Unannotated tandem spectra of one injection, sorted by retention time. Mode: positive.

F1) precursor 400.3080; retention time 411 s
(111.041 676); (151.025 706); (238.075 647); (248.995 853); (353.316 706); (353.387 471); (356.840 676); (358.178 1000); (359.213 676); (366.984 559); (368.129 794); (378.106 882); (381.284 588); (398.426 588)

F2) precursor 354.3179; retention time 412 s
(75.027 65); (101.040 121); (107.052 75); (124.085 121); (133.025 56); (146.104 78); (147.058 75); (147.082 232); (148.091 91); (161.088 147); (163.142 88); (177.130 127); (182.071 72); (272.090 52); (295.275 59); (297.097 52); (313.288 183); (314.090 69); (315.289 59); (329.915 59); (331.239 85); (331.299 1000); (332.311 467); (347.268 59); (349.312 154); (354.321 719)

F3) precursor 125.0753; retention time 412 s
(124.085 1000); (125.045 34); (125.082 168)

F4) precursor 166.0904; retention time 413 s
(107.058 85); (109.001 57); (124.083 1000); (125.078 71); (142.965 85)

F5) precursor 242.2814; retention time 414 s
(85.098 112); (158.956 10); (174.076 10); (208.087 10); (238.746 7); (240.053 10); (242.282 1000)

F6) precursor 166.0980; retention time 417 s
(83.060 137); (90.963 53); (124.085 607); (147.033 58); (148.083 355); (150.061 46); (152.962 58); (154.023 82); (166.094 1000)

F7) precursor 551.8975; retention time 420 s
(81.031 526); (89.058 579); (132.077 474); (175.134 491); (186.118 474); (192.927 316); (215.139 1000); (222.909 351); (230.748 316); (244.170 982); (270.856 404); (273.189 281); (282.272 368); (299.021 404); (303.359 281); (331.226 597); (349.247 298); (371.251 579); (385.232 316); (477.777 316); (509.303 333); (529.336 597); (543.362 351)

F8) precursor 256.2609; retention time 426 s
(83.920 35); (87.040 49); (87.953 55); (95.084 53); (101.061 45); (102.941 41); (107.036 37); (130.124 49); (153.011 39); (174.858 47); (191.001 45); (195.130 57); (229.171 57); (231.900 37); (256.259 1000)

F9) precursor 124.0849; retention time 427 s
(83.057 46); (107.050 21); (117.957 29); (124.085 1000)

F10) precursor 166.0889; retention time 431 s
(81.040 59); (83.062 90); (84.043 167); (123.068 54); (124.064 164); (124.084 1000); (125.071 59); (125.087 90); (138.098 56); (151.004 62)

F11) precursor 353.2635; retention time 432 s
(77.004 46); (81.068 64); (97.098 59); (99.060 169); (101.039 59); (111.115 67); (123.112 62); (131.092 92); (134.944 77); (141.958 72); (145.099 59); (167.179 85); (184.892 77); (211.041 49); (231.212 54); (275.088 59); (295.278 67); (295.305 59); (313.299 144); (314.292 77); (331.230 49); (331.301 1000); (332.306 136); (337.014 56); (338.345 103); (340.397 54); (349.315 103); (353.267 385)

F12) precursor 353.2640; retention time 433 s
(77.003 81); (90.978 68); (97.096 137); (107.048 68); (111.115 87); (113.077 143); (113.093 99); (115.055 59); (121.066 81); (129.066 115); (131.087 118); (158.963 81); (211.033 59); (215.109 62); (230.136 81); (257.235 75); (267.707 90); (285.253 65); (294.270 62); (295.291 96); (313.292 109); (331.304 1000); (332.308 323); (338.332 71); (350.312 130); (351.131 158); (351.183 68); (353.268 786)

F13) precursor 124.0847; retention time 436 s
(83.060 35); (84.045 27); (124.086 1000)

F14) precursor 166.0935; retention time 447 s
(83.060 91); (107.053 48); (124.084 624); (125.078 195); (125.965 56); (148.087 64); (149.071 101); (152.963 59); (166.093 1000)

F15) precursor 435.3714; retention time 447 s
(85.099 63); (90.975 69); (98.982 1000); (116.991 101); (120.086 66); (123.049 52); (172.993 89); (214.748 46); (267.172 46); (290.937 55); (390.259 57); (391.022 46); (410.279 49)

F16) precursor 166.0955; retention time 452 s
(83.061 81); (124.086 615); (125.066 170); (166.095 1000)

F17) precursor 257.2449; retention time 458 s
(83.084 69); (85.102 387); (97.061 58); (98.102 95); (103.073 208); (121.100 139); (123.113 87); (131.101 81); (167.142 66); (169.053 64); (186.099 69); (188.175 78); (196.140 101); (196.901 64); (237.225 87); (239.154 55); (243.891 90); (257.247 1000)

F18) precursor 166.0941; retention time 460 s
(123.902 49); (124.085 385); (125.092 165); (142.963 90); (149.086 72); (166.096 1000)

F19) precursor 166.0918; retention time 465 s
(80.943 71); (84.042 62); (124.086 1000); (125.070 181); (148.033 74); (149.070 80); (155.975 50)

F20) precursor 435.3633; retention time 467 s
(85.101 72); (90.974 75); (98.982 1000); (103.045 51); (107.068 66); (116.994 111); (153.000 75); (174.984 57); (191.141 72); (267.154 78); (297.779 60); (414.839 75); (433.285 81)

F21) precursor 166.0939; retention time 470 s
(84.043 39); (122.076 57); (123.089 35); (124.085 509); (125.076 51); (149.063 39); (166.096 1000)

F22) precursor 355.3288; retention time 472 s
(77.005 104); (85.097 56); (95.016 173); (97.044 89); (99.062 206); (99.115 50); (103.056 63); (106.084 52); (107.045 97); (117.072 71); (131.088 130); (147.056 50); (147.080 180); (153.156 50); (167.125 52); (271.239 54); (295.238 52); (295.281 97); (304.297 71); (311.158 50); (313.290 214); (329.284 76); (330.114 56); (331.300 1000); (332.301 258); (332.854 50); (333.310 56); (349.307 123)

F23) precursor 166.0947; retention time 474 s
(83.057 33); (85.038 28); (109.075 30); (124.085 450); (125.083 143); (125.955 43); (143.977 25); (148.080 37); (166.095 1000)

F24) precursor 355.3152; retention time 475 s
(77.004 46); (95.017 60); (100.049 54); (101.041 76); (113.078 280); (117.073 62); (118.076 95); (121.102 65); (128.090 68); (131.090 120); (141.101 76); (143.087 65); (147.081 98); (159.109 84); (224.956 60); (237.180 84); (246.225 46); (313.290 304); (314.292 106); (331.301 1000); (331.814 49); (332.306 293); (336.850 90); (337.951 49); (339.322 60); (349.316 117); (353.292 71); (355.318 177)

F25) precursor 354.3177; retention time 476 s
(77.004 145); (89.039 104); (93.036 76); (97.094 71); (101.041 96); (117.073 131); (129.060 98); (131.087 85); (141.110 63); (147.072 63); (154.112 79); (161.105 82); (173.134 93); (185.214 68); (201.170 120); (236.001 68); (255.159 76); (261.227 82); (271.167 79); (313.294 202); (314.261 57); (330.816 63); (331.301 1000); (332.305 194); (333.331 145); (336.378 82); (349.305 74); (354.314 465)

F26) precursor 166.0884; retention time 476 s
(84.042 275); (124.085 1000); (125.070 464); (125.092 203); (126.085 137); (137.134 163); (148.085 268)

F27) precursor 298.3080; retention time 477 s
(113.058 54); (125.133 56); (158.193 58); (193.150 47); (203.173 49); (204.881 82); (217.149 56); (279.230 61); (298.311 1000)

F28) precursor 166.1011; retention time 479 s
(84.041 52); (120.079 48); (124.085 1000); (125.070 86); (125.958 50); (126.054 69); (148.079 83)

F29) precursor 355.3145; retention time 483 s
(75.024 81); (77.005 90); (96.012 54); (99.059 164); (107.050 63); (108.057 60); (131.090 75); (139.145 63); (143.085 72); (147.085 227); (149.096 81); (229.090 63); (243.213 90); (251.287 81); (253.285 75); (286.802 54); (295.293 54); (313.292 391); (330.844 107); (331.224 72); (331.300 1000); (332.302 352); (333.298 122); (338.333 69); (349.311 54); (350.309 54); (353.236 78); (355.317 143)

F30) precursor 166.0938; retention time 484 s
(121.083 29); (122.066 43); (123.091 29); (124.085 514); (125.072 87); (126.092 49); (142.966 64); (166.097 1000)

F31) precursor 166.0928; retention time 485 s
(110.059 74); (124.087 748); (125.844 51); (148.081 39); (150.060 51); (166.095 1000)

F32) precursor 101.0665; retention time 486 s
(91.859 1000)

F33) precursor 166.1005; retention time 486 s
(124.084 1000); (124.956 85); (148.079 112)

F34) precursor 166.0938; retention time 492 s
(123.048 32); (124.085 724); (125.054 36); (125.080 81); (166.095 1000)

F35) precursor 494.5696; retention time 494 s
(75.106 98); (80.975 66); (98.981 113); (100.119 79); (214.991 58); (229.042 58); (233.156 66); (253.110 74); (267.172 55); (283.166 50); (349.258 58); (381.327 69); (434.401 63); (435.354 45); (475.830 47); (492.545 87); (494.567 1000)

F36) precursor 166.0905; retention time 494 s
(124.087 1000); (126.970 44); (136.092 57)

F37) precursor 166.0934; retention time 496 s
(83.059 92); (84.045 87); (107.058 31); (120.078 53); (123.089 31); (123.989 26); (124.085 638); (125.070 117); (147.038 36); (148.079 58); (149.062 43); (150.060 38); (166.096 1000)

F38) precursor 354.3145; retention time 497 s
(77.005 57); (78.004 42); (83.084 64); (85.047 54); (95.014 62); (97.012 57); (99.061 147); (107.084 46); (115.053 46); (117.071 79); (121.064 49); (141.160 41); (147.082 81); (202.879 46); (293.255 64); (295.264 56); (301.249 52); (313.252 56); (313.291 270); (314.298 125); (315.294 41); (329.281 41); (331.301 1000); (332.309 236); (349.312 216); (350.319 49); (354.316 490)

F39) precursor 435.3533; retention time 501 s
(98.983 1000); (116.992 223); (267.181 74); (433.294 77)

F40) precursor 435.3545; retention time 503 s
(98.983 1000); (116.993 108); (229.004 40); (267.169 113)

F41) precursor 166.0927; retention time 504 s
(83.061 49); (108.039 43); (123.090 109); (124.083 646); (125.067 146); (128.844 66); (138.053 49); (143.960 47); (148.088 49); (152.091 41); (166.097 1000)

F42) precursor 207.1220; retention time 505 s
(82.063 75); (136.061 75); (148.080 53); (150.069 92); (163.072 75); (165.108 257); (166.097 59); (191.135 92); (207.121 1000)

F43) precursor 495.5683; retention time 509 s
(98.984 123); (121.058 268); (137.006 123); (153.001 217); (181.950 210); (270.279 152); (270.311 159); (284.804 138); (285.811 145); (292.204 283); (391.309 145); (392.157 210); (435.259 130); (435.498 181); (438.391 138); (487.174 145); (492.307 290); (492.498 203); (493.416 123); (493.554 377); (495.574 1000)

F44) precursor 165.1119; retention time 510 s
(83.059 227); (124.064 320); (124.087 1000); (125.078 299); (149.087 351); (163.096 268)

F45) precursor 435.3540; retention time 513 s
(98.983 1000); (194.992 43); (433.299 116)

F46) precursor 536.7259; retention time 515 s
(87.042 84); (89.057 108); (99.082 77); (117.089 215); (123.114 81); (146.107 94); (169.026 101); (175.139 77); (176.131 88); (178.968 71); (184.213 108); (186.119 121); (198.907 148); (215.139 121); (225.066 67); (231.999 84); (233.175 74); (243.843 101); (281.295 178); (282.278 1000); (285.003 115); (287.203 101); (299.311 101); (337.167 98); (363.141 84); (367.066 98); (469.409 94); (503.315 88)

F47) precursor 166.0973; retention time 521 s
(83.065 67); (84.044 84); (96.947 67); (111.085 37); (124.059 80); (124.084 585); (125.084 45); (126.069 47); (142.971 51); (148.065 61); (166.095 1000)

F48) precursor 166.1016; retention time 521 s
(84.044 172); (124.086 1000); (125.069 166); (125.087 47); (143.970 52); (148.089 41); (152.962 42)

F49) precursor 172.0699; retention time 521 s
(126.088 50); (130.060 1000); (172.072 172)

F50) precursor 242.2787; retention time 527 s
(99.116 62); (107.046 62); (126.133 91); (221.884 62); (242.283 1000)

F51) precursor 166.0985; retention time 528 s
(83.062 64); (84.042 44); (124.085 918); (125.070 107); (125.086 76); (148.091 178); (166.096 1000)

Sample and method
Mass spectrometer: maXis
Study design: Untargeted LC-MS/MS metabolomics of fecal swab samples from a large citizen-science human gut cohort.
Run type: blank
Project: AmericanGut3K dataset
